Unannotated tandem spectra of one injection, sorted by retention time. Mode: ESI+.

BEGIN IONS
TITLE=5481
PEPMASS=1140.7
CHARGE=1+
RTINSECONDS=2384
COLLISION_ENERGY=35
1124.6 2
1123.6 8
1122.7 19
1121.6 36
1084.6 7
1083.6 21
1082.6 56
1081.6 100
1053.8 3
1011.8 3
1010.6 6
879.8 2
END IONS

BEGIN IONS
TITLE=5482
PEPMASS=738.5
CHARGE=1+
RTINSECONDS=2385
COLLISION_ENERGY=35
598.5 34
597.5 100
595.5 3
END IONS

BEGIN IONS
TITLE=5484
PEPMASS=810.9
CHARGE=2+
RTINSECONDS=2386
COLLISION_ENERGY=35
1222.8 4
1221.6 9
1166.7 5
1165.6 8
1164.6 15
1066.5 5
1065.6 8
994.5 3
793.7 9
788.1 15
737.6 16
736.6 100
728.6 2
727.8 3
723.4 4
722.7 12
681.5 5
680.9 8
680.1 50
671.0 5
666.8 8
665.9 15
END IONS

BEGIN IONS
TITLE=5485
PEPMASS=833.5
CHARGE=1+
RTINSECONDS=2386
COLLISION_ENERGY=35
817.0 3
794.2 6
695.9 2
573.5 100
554.1 4
464.4 4
317.4 4
313.4 5
END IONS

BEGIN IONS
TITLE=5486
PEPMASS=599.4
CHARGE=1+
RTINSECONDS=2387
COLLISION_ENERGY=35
582.5 8
581.4 20
563.5 10
507.3 32
453.4 7
441.4 9
427.3 21
419.5 6
392.3 5
391.3 22
373.4 6
365.3 6
345.5 6
300.4 5
299.4 13
247.1 12
222.2 9
221.1 100
211.2 7
209.2 6
203.1 12
185.2 6
END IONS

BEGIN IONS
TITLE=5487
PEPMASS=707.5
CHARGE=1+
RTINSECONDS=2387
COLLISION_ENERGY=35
688.9 3
596.6 26
595.5 100
577.5 3
521.6 2
END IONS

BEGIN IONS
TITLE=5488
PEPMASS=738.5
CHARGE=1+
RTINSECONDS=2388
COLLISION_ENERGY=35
598.5 34
597.5 100
595.6 7
304.5 2
END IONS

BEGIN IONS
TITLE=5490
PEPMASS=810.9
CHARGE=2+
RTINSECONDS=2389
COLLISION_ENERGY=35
1222.7 5
1221.6 6
1166.7 3
1165.6 11
1164.6 19
1066.6 4
1065.5 11
995.6 3
994.5 3
793.2 8
788.1 16
780.6 3
737.5 16
736.6 100
727.7 7
723.0 8
722.3 10
681.7 4
681.0 6
680.1 51
667.1 4
666.1 13
END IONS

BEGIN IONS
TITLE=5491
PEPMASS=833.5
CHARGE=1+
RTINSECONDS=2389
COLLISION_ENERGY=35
802.3 4
794.0 2
752.5 5
745.6 3
738.4 2
696.4 3
593.5 3
574.7 3
573.5 100
554.4 5
317.4 10
313.4 3
299.2 2
END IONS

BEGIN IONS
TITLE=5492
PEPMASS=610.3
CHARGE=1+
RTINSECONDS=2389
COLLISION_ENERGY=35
593.3 2
578.4 9
577.3 25
450.2 4
449.3 18
448.2 100
436.2 12
434.3 3
413.3 3
399.4 6
398.3 22
397.3 85
396.6 12
395.4 4
369.3 4
368.3 9
366.4 5
365.3 12
336.2 3
236.2 9
195.2 18
174.1 5
END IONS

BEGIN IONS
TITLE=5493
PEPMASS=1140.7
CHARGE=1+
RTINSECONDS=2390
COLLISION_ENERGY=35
1124.8 2
1123.8 12
1122.7 29
1121.6 34
1112.8 2
1111.6 3
1084.6 6
1083.7 20
1082.7 54
1081.6 100
1053.6 3
1011.7 3
1010.7 4
914.6 2
END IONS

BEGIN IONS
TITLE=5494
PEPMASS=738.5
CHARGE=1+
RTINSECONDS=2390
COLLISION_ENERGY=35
598.5 30
597.4 100
595.6 4
END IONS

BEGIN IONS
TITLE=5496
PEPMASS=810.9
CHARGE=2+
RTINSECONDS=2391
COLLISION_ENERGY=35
1222.7 5
1221.6 8
1166.7 3
1165.6 14
1164.6 20
1066.5 5
1065.6 12
995.6 4
793.6 6
789.1 5
788.1 14
737.5 23
736.6 100
735.8 3
728.0 9
723.6 4
722.7 21
681.1 13
680.1 73
666.9 3
666.1 26
308.4 4
END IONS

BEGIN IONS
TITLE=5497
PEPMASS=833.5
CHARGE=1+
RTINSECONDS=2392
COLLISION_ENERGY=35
817.9 2
811.3 2
802.4 2
794.1 2
577.3 3
573.4 100
317.3 9
END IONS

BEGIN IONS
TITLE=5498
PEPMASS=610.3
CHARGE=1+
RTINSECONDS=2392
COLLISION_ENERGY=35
592.3 3
591.2 3
578.3 7
577.3 28
450.2 3
449.2 23
448.2 100
437.3 3
436.3 14
399.4 5
398.3 23
397.3 97
396.6 7
381.3 3
368.2 14
366.3 5
365.3 11
236.2 7
224.1 3
195.1 15
192.2 2
174.2 3
END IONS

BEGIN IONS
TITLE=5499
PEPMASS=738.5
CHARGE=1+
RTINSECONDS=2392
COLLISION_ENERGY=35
598.6 36
597.5 100
END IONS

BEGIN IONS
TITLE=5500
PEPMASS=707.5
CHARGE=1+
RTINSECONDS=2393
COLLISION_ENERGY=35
613.7 3
596.5 27
595.5 100
577.6 4
END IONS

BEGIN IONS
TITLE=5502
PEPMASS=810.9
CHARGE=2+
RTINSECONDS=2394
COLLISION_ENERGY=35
1222.7 13
1221.7 16
1166.6 8
1165.6 21
1164.6 33
1066.5 9
1065.5 15
994.6 5
793.3 12
788.9 12
788.1 23
738.1 7
737.1 99
736.4 80
727.7 7
723.6 8
722.6 27
681.0 21
680.1 100
666.6 21
665.9 19
308.3 5
END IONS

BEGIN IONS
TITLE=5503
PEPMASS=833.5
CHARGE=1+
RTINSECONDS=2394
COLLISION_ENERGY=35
808.6 2
793.8 2
752.3 3
696.3 3
577.4 2
574.5 2
573.4 100
555.5 2
317.3 5
313.2 2
261.3 2
END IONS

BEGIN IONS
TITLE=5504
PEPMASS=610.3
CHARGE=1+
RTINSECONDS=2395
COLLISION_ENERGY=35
592.4 3
591.4 3
578.3 8
577.3 23
450.3 2
449.3 27
448.2 91
437.2 3
436.2 12
434.3 3
399.4 3
398.3 22
397.3 100
396.6 8
395.4 3
368.3 10
366.3 6
365.3 12
348.2 3
236.2 9
195.1 18
174.1 4
END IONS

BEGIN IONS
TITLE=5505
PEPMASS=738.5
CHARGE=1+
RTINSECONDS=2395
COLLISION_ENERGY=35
598.6 35
597.4 100
595.6 5
END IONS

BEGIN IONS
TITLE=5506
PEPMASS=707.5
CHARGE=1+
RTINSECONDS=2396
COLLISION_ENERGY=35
596.5 23
595.5 100
577.6 4
317.4 3
END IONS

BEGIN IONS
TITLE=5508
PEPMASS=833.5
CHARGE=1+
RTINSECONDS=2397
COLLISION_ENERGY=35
810.0 7
808.6 3
802.9 2
775.0 2
680.5 2
591.3 2
573.6 100
555.0 2
335.6 3
317.3 12
313.4 3
END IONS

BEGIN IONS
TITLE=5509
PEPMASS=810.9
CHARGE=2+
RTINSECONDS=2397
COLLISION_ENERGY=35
1222.6 6
1221.6 7
1166.7 4
1165.6 14
1164.6 17
1066.6 7
1065.6 7
994.5 7
794.3 6
793.6 4
792.9 6
788.6 11
787.9 10
737.6 22
736.6 100
727.6 5
723.2 9
722.4 7
681.1 14
680.1 64
666.1 20
308.3 4
END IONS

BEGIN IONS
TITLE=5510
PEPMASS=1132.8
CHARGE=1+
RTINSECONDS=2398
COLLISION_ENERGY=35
1102.5 6
1101.5 100
1100.8 5
1043.5 5
892.5 3
END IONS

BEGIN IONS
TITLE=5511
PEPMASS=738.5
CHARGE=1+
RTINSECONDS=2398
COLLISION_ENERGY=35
598.6 35
597.5 100
595.8 3
END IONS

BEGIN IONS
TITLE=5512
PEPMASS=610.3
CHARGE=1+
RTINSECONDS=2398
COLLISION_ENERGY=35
592.2 3
578.3 7
577.4 23
450.3 4
449.3 26
448.2 91
437.3 4
436.3 10
434.3 3
399.4 4
398.3 27
397.3 100
396.3 4
395.4 4
369.3 2
368.2 9
366.3 6
365.3 14
236.2 7
224.2 3
195.2 19
174.2 2
END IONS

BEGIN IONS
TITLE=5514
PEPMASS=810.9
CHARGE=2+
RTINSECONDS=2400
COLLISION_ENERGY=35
1222.7 6
1221.4 7
1166.7 3
1165.6 10
1164.6 21
1066.5 6
1065.6 7
994.6 4
793.8 5
792.8 4
788.2 22
737.6 12
736.7 100
735.8 5
728.8 4
727.8 4
723.0 14
722.4 11
681.0 11
680.0 55
667.0 5
666.1 19
END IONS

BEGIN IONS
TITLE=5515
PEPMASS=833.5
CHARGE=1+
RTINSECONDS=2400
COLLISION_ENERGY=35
809.8 3
802.8 2
759.4 3
694.4 2
574.6 3
573.5 100
318.3 2
317.3 12
END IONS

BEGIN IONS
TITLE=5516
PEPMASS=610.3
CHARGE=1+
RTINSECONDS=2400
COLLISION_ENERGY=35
593.4 3
578.3 9
577.3 27
450.2 5
449.3 26
448.3 98
437.2 3
436.2 14
434.4 3
399.2 4
398.3 22
397.4 100
396.5 9
395.3 4
380.3 3
368.2 12
366.4 4
365.3 13
348.4 2
236.3 8
224.3 3
195.1 17
END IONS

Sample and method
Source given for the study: Solanum melongena
Mass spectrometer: LTQ-FT (Thermo Fisher Scientific)
Sample: organism: Solanum melongena; tissue: peel of fruit; cultivar: Senryounigou
Project: Comparison of metabolites among eggplant fruit tissues
Repository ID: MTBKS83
